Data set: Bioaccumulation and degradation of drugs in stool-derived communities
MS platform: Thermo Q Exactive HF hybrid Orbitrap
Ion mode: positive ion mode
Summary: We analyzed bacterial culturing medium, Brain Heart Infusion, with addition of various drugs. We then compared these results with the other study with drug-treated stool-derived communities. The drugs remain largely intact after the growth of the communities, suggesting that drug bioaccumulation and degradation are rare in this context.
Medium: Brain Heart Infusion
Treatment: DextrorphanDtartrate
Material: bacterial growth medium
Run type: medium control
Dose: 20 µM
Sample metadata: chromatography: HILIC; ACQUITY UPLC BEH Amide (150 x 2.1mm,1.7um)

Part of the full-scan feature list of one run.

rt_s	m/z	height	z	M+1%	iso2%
117	573.3038	6.8e5	-	-	-
117	146.1289	6.8e5	-	-	-
117	641.3291	6.1e5	-	-	-
117	443.3233	5.9e5	-	-	-
117	234.1338	4.0e5	-	-	-
117	339.1667	3.8e5	-	-	-
117	228.1344	3.8e5	-	-	-
117	588.3757	3.8e5	-	-	-
117	188.0707	3.6e5	-	-	-
117	338.1826	3.5e5	-	-	-
117	125.0711	3.7e6	-	-	-
117	544.2406	2.4e6	1	31	-
117	190.1075	1.9e6	1	11	16
117	262.0977	1.9e6	1	16	-
117	392.2547	1.5e6	1	16	-
117	475.2927	1.2e6	1	26	-
117	604.3346	1.2e6	1	36	-
117	242.1864	1.2e6	-	-	-
117	295.1291	1.1e6	-	-	-
117	223.1443	8.3e5	-	-	-
117	230.1864	6.8e5	-	-	-
117	115.0868	5.9e5	-	-	-
117	248.1396	4.9e5	-	-	-
117	574.2863	4.6e5	-	-	-
117	246.1336	4.5e5	-	-	-
117	374.1826	3.8e5	-	-	-
117	197.1035	3.6e5	-	-	-
117	279.1594	3.5e5	-	-	-
117	177.1022	3.3e5	-	-	-
118	70.0656	1.7e6	-	-	-
118	151.0867	1.0e6	-	-	-
118	572.3656	6.9e5	1	34	-
118	245.1286	4.9e5	-	-	-
118	265.1181	3.7e5	-	-	-
118	60.0643	2.1e6	-	-	-
118	239.1755	1.9e6	1	16	-
118	172.1081	1.9e6	-	-	-
118	175.0867	1.7e6	-	-	-
118	283.1289	7.6e5	-	-	-
118	259.1037	6.9e5	-	-	-
118	184.0969	6.1e5	-	-	-
118	160.1333	5.5e5	-	-	-
118	84.0561	5.3e5	-	-	-
118	114.0552	5.1e5	-	-	-
118	193.0973	4.5e5	-	-	-
118	275.1602	4.0e5	-	-	-
118	203.1027	2.4e6	1	9	-
118	211.1191	1.6e6	-	-	-
118	313.1548	1.3e6	1	18	-
118	318.2175	6.5e5	-	-	-
118	512.2873	5.0e5	-	-	-
118	208.1557	4.8e5	-	-	-
118	75.0688	4.1e5	-	-	-
118	184.0829	3.4e5	-	-	-
119	402.3077	2.4e6	1	18	-
119	117.1025	8.2e5	-	-	-
119	147.0553	7.9e5	-	-	-
119	138.1027	7.8e5	-	-	-
119	213.1597	5.9e5	-	-	-
119	177.1386	5.8e5	-	-	-
119	390.1758	5.0e5	-	-	-
119	152.0820	3.3e5	-	-	-
119	169.0972	4.4e6	1	9	-
119	441.3073	2.4e6	1	28	-
119	109.0763	1.9e6	-	-	-
119	200.0918	1.9e6	1	10	-
119	299.1964	1.5e6	1	26	-
119	303.1340	1.3e6	-	-	-
119	473.3446	1.2e6	-	-	-
119	298.1147	1.1e6	-	-	-
119	110.0713	8.1e5	-	-	-
119	376.2103	7.8e5	-	-	-
119	231.1451	4.5e5	-	-	-
119	223.1553	4.5e5	-	-	-
119	286.1550	4.2e5	-	-	-
119	413.2031	4.1e5	-	-	-
119	760.4245	3.8e5	-	-	-
119	259.1442	3.5e5	-	-	-
119	443.2503	3.5e5	-	-	-
119	130.5145	3.3e5	-	-	-
120	252.1474	2.9e6	-	-	-
120	62.7869	2.9e6	-	-	-
120	131.0947	2.7e6	-	-	-
120	594.3974	2.1e6	1	35	-
120	62.7879	2.0e6	-	-	-
120	71.0690	9.5e5	-	-	-
120	626.3674	7.9e5	-	-	-
120	273.1322	7.7e5	-	-	-
120	351.0752	7.7e5	-	-	-
120	501.2929	5.6e5	-	-	-
120	378.2290	4.8e5	-	-	-
120	280.9955	4.1e5	-	-	-
120	158.1540	3.8e5	-	-	-
120	63.0378	3.6e5	-	-	-
120	137.1415	3.6e5	-	-	-
120	167.0897	3.5e5	-	-	-
120	746.4198	3.6e6	1	40	14
120	186.0873	1.8e6	-	-	-
120	169.0607	1.6e6	-	-	-
120	100.0509	1.1e6	-	-	-
